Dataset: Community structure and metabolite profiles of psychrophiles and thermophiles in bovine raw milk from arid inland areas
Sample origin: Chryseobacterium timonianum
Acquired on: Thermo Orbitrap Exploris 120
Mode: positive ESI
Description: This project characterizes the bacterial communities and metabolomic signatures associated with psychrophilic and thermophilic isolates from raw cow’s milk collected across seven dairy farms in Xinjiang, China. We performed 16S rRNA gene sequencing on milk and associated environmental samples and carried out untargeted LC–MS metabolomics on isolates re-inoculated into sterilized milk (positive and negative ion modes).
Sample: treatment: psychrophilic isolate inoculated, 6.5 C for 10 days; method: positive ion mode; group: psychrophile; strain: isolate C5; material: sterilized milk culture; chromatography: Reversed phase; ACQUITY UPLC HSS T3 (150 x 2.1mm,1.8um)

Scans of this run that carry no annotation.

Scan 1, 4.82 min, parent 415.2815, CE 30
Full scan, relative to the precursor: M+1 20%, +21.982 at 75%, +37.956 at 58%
173.1175 : 90
155.1069 : 100
149.8744 : 64
145.0448 : 56
109.1014 : 65
97.1014 : 90
70.9857 : 69
67.0544 : 69

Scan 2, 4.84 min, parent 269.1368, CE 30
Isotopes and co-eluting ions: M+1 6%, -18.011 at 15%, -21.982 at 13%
269.1372 : 100
132.1256 : 13
89.2924 : 13
81.0703 : 17
74.7443 : 13
53.2731 : 14

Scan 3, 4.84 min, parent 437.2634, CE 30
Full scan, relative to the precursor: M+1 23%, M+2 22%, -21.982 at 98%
283.5491 : 8
282.9647 : 9
250.6531 : 7
197.7281 : 8
194.1155 : 100
137.5975 : 8
109.0329 : 7
94.5818 : 7
93.7885 : 8
76.6980 : 7
59.4444 : 7

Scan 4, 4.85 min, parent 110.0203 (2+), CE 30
154.9906 : 8
131.9745 : 14
118.5279 : 3
113.9639 : 27
111.9686 : 1
110.0203 : 43
107.0198 : 2
99.5124 : 7
99.0137 : 5
98.5123 : 57
98.0144 : 2
97.5146 : 2
97.0096 : 1
96.0096 : 2
90.5071 : 2
90.0085 : 4
89.5069 : 52
88.5092 : 2
88.0044 : 6
87.5055 : 5
87.0042 : 100
86.5058 : 2
86.0066 : 4
78.5005 : 2
77.9989 : 45
77.0014 : 1
68.9935 : 4

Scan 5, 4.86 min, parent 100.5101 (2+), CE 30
171.5974 : 5
90.5264 : 6
88.0231 : 5
85.4198 : 6
79.0182 : 14
70.0129 : 6
62.5232 : 4
60.4018 : 5
60.0445 : 11
59.0606 : 100
55.0180 : 7

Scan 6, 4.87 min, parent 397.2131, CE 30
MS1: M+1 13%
397.2140 : 100
379.2031 : 51
175.8878 : 14
129.0098 : 13

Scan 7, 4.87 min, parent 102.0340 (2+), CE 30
131.0548 : 2
123.0488 : 1
122.5474 : 12
119.5472 : 1
111.5410 : 1
111.0393 : 13
110.5419 : 7
102.0341 : 77
99.5314 : 15
99.0337 : 4
97.9914 : 1
91.0279 : 5
90.5261 : 84
90.0284 : 1
88.0234 : 22
85.0286 : 6
84.0445 : 1
82.0225 : 1
81.5207 : 32
79.5202 : 4
79.0181 : 100
76.5154 : 3
74.0602 : 1
70.5146 : 1
70.0128 : 30
67.5101 : 11
61.0073 : 3
60.0446 : 6
59.0606 : 25
58.5046 : 5
56.9650 : 32
56.0498 : 1

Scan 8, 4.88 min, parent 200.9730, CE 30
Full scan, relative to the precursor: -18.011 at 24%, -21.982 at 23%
123.4435 : 96
75.9105 : 90
73.9287 : 100
73.8364 : 93
59.1632 : 98
48.4722 : 89
48.4678 : 93

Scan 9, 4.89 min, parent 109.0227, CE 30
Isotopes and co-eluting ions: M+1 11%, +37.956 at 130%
109.0228 : 2
98.0141 : 2
96.0096 : 3
87.0043 : 100
86.0066 : 9
77.9990 : 39
77.0013 : 4
68.9936 : 2
42.0340 : 20

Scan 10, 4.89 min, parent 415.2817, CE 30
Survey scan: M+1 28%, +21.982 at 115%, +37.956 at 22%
323.0484 : 32
155.1067 : 44
149.8400 : 35
125.0966 : 40
109.1016 : 100
97.1015 : 42
73.8762 : 31

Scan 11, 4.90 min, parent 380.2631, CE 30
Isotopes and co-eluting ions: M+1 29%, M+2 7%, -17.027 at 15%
363.0805 : 1
220.1661 : 2
219.1613 : 30
218.1546 : 100
218.1344 : 2
204.0733 : 1
202.1082 : 2
134.0733 : 5
94.0415 : 1
89.0601 : 2
86.0964 : 8
84.0811 : 3
81.0701 : 2

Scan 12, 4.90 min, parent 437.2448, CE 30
437.2452 : 60
392.7408 : 6
194.1158 : 100
174.0459 : 7
165.1084 : 7
113.1384 : 7

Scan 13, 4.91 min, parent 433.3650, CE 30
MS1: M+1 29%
241.2374 : 11
240.2328 : 100
194.1394 : 9
77.9791 : 6

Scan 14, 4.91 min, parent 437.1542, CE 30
437.1555 : 38
419.2338 : 13
377.1346 : 11
368.1736 : 7
194.1158 : 100
155.0151 : 6
138.1770 : 7

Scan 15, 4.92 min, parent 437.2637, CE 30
419.2348 : 30
377.1326 : 21
317.9004 : 9
284.1046 : 9
194.1161 : 100
63.9439 : 9

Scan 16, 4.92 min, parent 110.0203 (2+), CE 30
154.9907 : 8
131.9746 : 15
118.5278 : 3
113.9639 : 28
110.0203 : 44
107.0198 : 1
99.5124 : 7
99.0136 : 5
98.5123 : 61
98.0144 : 3
97.5146 : 2
97.0097 : 2
96.0095 : 2
90.5070 : 2
90.0084 : 4
89.5069 : 51
88.5092 : 2
88.0044 : 7
87.5056 : 5
87.0042 : 100
86.5058 : 2
86.0066 : 3
78.5005 : 2
77.9989 : 45
77.0013 : 2
68.9935 : 4
66.4908 : 1

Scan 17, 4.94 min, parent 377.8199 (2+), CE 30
424.3122 : 11
343.3783 : 7
302.1957 : 40
284.1855 : 19
247.1730 : 7
234.6806 : 27
234.1783 : 100
166.1596 : 7
159.8961 : 7
123.1172 : 21
121.0059 : 8
102.0919 : 30
84.0812 : 18
83.9132 : 7
80.4562 : 6

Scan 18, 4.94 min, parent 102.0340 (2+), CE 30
131.0548 : 2
123.0491 : 1
122.5474 : 15
119.5474 : 1
111.0393 : 13
110.5418 : 9
102.0341 : 76
100.0330 : 1
99.5313 : 16
99.0334 : 2
97.9914 : 2
91.0281 : 5
90.5261 : 82
90.0288 : 2
88.0233 : 24
85.0286 : 6
84.0444 : 1
82.0222 : 1
81.5207 : 30
79.5200 : 4
79.0181 : 100
76.5153 : 3
70.5146 : 1
70.0127 : 31
67.5101 : 13
61.0073 : 3
60.0446 : 8
59.0606 : 28
58.5047 : 5
56.9650 : 31

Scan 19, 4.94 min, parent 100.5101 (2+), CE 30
128.2464 : 5
90.5264 : 5
79.0180 : 22
60.0446 : 10
59.0606 : 100
51.1792 : 4
47.3934 : 5

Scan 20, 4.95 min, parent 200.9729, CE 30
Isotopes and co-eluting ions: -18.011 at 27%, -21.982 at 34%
140.1981 : 93
121.8814 : 87
69.1093 : 100
64.1329 : 88
49.7008 : 93

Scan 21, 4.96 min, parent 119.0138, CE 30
91.0546 : 6
72.0810 : 100
59.0731 : 18
58.0654 : 7

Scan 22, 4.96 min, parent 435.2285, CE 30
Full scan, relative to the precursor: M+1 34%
435.2291 : 100
366.1593 : 42
351.1353 : 40
62.0773 : 9

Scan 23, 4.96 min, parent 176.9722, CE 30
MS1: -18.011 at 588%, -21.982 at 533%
149.1791 : 92
149.1504 : 95
134.7551 : 93
105.7323 : 100
54.3147 : 93
50.7239 : 90
44.7419 : 91

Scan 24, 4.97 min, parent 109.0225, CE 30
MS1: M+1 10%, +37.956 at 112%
109.0226 : 1
99.0135 : 1
98.0142 : 1
96.0096 : 4
87.0042 : 100
86.0066 : 11
85.0071 : 1
77.9989 : 41
77.0013 : 4
68.9935 : 2
42.0340 : 21

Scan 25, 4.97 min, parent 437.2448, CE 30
437.2440 : 100
368.1732 : 17
367.1620 : 7
352.1806 : 7
319.9810 : 5
232.0599 : 5
194.1160 : 30
135.1165 : 6
121.1021 : 7
60.0661 : 6
56.0678 : 6

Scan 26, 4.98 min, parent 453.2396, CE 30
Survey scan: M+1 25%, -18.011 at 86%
453.2427 : 23
435.2280 : 53
367.1649 : 34
356.1758 : 100
341.1490 : 29
191.2052 : 20
160.0583 : 20
144.1689 : 22
134.8722 : 19
122.0029 : 20
98.0198 : 21

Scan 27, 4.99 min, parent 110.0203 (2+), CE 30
154.9907 : 9
131.9746 : 14
118.5280 : 3
115.9645 : 1
113.9640 : 29
111.9689 : 1
110.0203 : 48
107.0198 : 1
99.5125 : 8
99.0137 : 5
98.5123 : 62
98.0144 : 2
97.5147 : 3
97.0096 : 1
96.0096 : 2
90.5069 : 2
90.0084 : 4
89.5070 : 56
88.5094 : 2
88.0044 : 8
87.5055 : 6
87.0042 : 100
86.5058 : 2
86.0066 : 4
78.5004 : 2
77.9989 : 47
77.0013 : 2
68.9935 : 3
66.4907 : 1

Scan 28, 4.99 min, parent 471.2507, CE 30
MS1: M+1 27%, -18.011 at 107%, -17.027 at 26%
453.2396 : 44
384.1715 : 35
356.1769 : 100
342.1551 : 36
341.1486 : 41
166.9465 : 29
99.0472 : 31

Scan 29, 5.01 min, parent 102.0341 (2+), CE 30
131.0549 : 3
123.0490 : 2
122.5474 : 15
111.0392 : 12
110.5418 : 10
102.0341 : 85
99.5313 : 15
99.0338 : 4
97.9916 : 2
91.0279 : 6
90.5261 : 81
90.0286 : 2
88.0234 : 22
85.0286 : 6
84.0445 : 1
82.0227 : 3
81.5207 : 38
79.5200 : 4
79.0181 : 100
76.5153 : 2
74.0603 : 1
70.0128 : 31
67.5101 : 11
61.0073 : 6
60.0446 : 9
59.0606 : 32
58.5047 : 6
56.9650 : 31
49.4997 : 2

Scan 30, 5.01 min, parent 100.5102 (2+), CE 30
198.5564 : 4
106.5917 : 4
104.0904 : 4
102.7348 : 5
79.0181 : 14
76.9792 : 4
70.0128 : 10
63.6811 : 6
60.0446 : 12
59.0606 : 100
46.2716 : 4

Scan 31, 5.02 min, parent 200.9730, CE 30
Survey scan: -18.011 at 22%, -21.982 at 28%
131.9748 : 53
123.4459 : 58
114.9713 : 100
110.3998 : 54

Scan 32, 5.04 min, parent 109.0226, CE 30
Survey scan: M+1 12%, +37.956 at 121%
109.0225 : 1
99.0137 : 1
98.0143 : 2
96.0096 : 4
87.0042 : 100
86.0066 : 9
85.0068 : 1
77.9989 : 41
77.0013 : 4
68.9934 : 3
42.0340 : 23

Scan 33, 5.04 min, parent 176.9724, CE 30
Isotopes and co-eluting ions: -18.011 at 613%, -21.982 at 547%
172.8484 : 81
169.1203 : 79
135.9256 : 99
88.0220 : 82
75.1040 : 72
51.0555 : 100
41.9200 : 83

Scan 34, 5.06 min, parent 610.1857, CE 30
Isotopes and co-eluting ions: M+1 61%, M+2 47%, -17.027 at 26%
355.0715 : 100
347.2458 : 21
299.0631 : 47
285.0099 : 95
281.0514 : 22
239.0959 : 45
221.0854 : 40
91.0579 : 41
73.0471 : 41

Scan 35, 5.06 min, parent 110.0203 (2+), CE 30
154.9906 : 8
131.9746 : 14
130.5336 : 1
118.5279 : 3
115.9642 : 1
113.9640 : 29
111.9688 : 1
110.0203 : 49
107.0198 : 1
99.5125 : 10
99.0136 : 5
98.5123 : 62
98.0145 : 2
97.5147 : 2
97.0096 : 1
96.0096 : 2
90.5070 : 2
90.0085 : 4
89.5069 : 56
88.5093 : 2
88.0044 : 9
87.5057 : 5
87.0042 : 100
86.5059 : 2
86.0066 : 4
78.5004 : 2
77.9989 : 45
77.0012 : 2
68.9935 : 3
66.4907 : 1

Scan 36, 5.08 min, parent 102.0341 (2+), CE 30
161.5795 : 1
122.5477 : 1
110.3432 : 1
102.0339 : 11
99.5314 : 9
99.0336 : 2
91.0275 : 2
90.5260 : 46
88.0233 : 23
85.0287 : 4
82.0226 : 2
81.5206 : 15
79.5198 : 6
79.0181 : 100
76.5153 : 3
70.5147 : 3
70.0128 : 42
69.4509 : 1
67.5100 : 11
61.0405 : 1
61.0076 : 4
60.0447 : 4
59.0606 : 24
58.5047 : 8
56.9649 : 23
49.4995 : 2
46.6101 : 1

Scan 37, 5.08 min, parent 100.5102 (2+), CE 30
164.8509 : 4
108.5012 : 4
90.5262 : 6
79.0181 : 16
67.9097 : 4
60.0445 : 9
59.0605 : 100
58.7107 : 4
56.9649 : 4
55.0545 : 5
49.9300 : 4

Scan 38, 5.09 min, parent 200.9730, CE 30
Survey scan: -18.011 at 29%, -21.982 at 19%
136.4521 : 89
134.1038 : 89
105.6099 : 84
75.5373 : 90
67.3050 : 100
57.0699 : 88

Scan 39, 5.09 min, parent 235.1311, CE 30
235.1308 : 23
86.0966 : 100

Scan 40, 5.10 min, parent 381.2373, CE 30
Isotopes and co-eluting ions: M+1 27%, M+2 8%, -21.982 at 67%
339.8451 : 97
148.1321 : 98
145.0996 : 100
133.1015 : 94
